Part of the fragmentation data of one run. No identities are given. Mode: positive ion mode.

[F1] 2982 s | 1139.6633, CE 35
1010.5199=5% | 1081.5582=100% | 1121.5935=41%

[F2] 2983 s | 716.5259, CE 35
575.4578=100%

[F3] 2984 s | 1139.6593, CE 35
1010.6189=4% | 1081.5042=100% | 1121.5999=37%

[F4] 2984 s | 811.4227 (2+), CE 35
666.2065=12% | 680.3217=71% | 722.9464=18% | 736.8028=100% | 737.5739=41% | 788.3351=19% | 793.6343=13% | 1164.5980=12% | 1165.5720=18% | 1222.4949=9%

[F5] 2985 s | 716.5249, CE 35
575.4306=100%

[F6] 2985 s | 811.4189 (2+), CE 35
666.1923=12% | 680.2996=52% | 681.0260=11% | 722.9748=18% | 736.7794=100% | 737.4797=32% | 788.5173=24% | 1066.4355=9% | 1165.5665=17% | 1222.4500=9%

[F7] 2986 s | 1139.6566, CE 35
1081.5562=100% | 1121.5627=39%

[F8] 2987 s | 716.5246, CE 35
575.4328=100%

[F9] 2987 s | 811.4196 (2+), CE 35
666.5482=14% | 679.7712=10% | 680.5757=60% | 722.8709=12% | 736.8005=100% | 737.4647=38% | 788.4981=25% | 793.6505=12% | 1165.5085=24% | 1222.5316=10%

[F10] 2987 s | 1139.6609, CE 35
1010.5651=4% | 1081.5645=100% | 1121.5522=40%

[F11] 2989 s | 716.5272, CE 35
575.4233=100%

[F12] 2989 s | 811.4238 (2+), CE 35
666.3743=11% | 680.2337=36% | 680.9860=10% | 722.8282=11% | 736.9560=100% | 788.2999=13% | 789.0033=6% | 793.7861=10% | 1164.4634=7% | 1165.5078=14%

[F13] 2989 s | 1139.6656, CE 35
1010.4985=5% | 1081.5583=100% | 1121.6077=39%

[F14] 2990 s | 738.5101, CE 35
597.3976=100%

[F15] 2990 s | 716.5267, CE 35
575.5258=100%

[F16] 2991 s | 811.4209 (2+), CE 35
666.2167=12% | 680.2247=45% | 681.0061=17% | 722.8920=10% | 736.7681=100% | 737.4337=32% | 788.3173=20% | 794.0284=11% | 1165.5464=21% | 1222.5117=9%

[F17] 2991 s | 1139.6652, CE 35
1010.5879=4% | 1081.5256=100% | 1121.6082=39%

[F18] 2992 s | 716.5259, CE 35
575.4409=100%

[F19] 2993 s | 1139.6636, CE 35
1081.5474=100% | 1121.5841=37%

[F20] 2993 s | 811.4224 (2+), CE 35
666.2932=11% | 680.3984=47% | 722.9500=14% | 728.0286=6% | 736.9352=100% | 788.4994=21% | 793.7519=11% | 1066.4904=6% | 1165.4734=15% | 1222.6196=6%

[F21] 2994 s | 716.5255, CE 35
575.4069=100%

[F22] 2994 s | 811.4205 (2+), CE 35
666.2600=11% | 679.7766=8% | 680.4910=39% | 723.0529=12% | 736.9492=100% | 788.4536=19% | 793.7247=7% | 1164.5164=7% | 1165.5317=13% | 1222.5708=8%

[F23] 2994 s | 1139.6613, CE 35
1081.5603=100% | 1121.5791=40%

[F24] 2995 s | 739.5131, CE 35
598.3054=100%

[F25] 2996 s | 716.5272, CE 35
575.4830=100%

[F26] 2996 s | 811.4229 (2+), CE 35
666.4127=10% | 680.2343=60% | 680.9557=18% | 722.8055=12% | 736.7701=100% | 737.4649=36% | 788.5845=22% | 793.8517=9% | 1165.5685=21% | 1222.5417=9%

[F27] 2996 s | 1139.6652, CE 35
1010.5525=4% | 1081.5349=100% | 1082.5157=4% | 1121.5645=39%

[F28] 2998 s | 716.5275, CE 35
575.4555=100%

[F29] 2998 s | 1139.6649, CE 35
1010.4907=4% | 1081.5364=100% | 1121.5795=38%

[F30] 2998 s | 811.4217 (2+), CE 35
666.4145=13% | 679.9188=11% | 680.5263=35% | 722.8699=7% | 736.9109=100% | 788.2933=12% | 793.6160=9% | 1066.5168=6% | 1164.4935=6% | 1165.5464=14%

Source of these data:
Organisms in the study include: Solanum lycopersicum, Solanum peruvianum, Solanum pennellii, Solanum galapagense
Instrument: LTQ-FT (Thermo Fisher Scientific)
This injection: organism: Solanum pimpinellifolium; cultivar: LA1589; tissue: fruit
Title: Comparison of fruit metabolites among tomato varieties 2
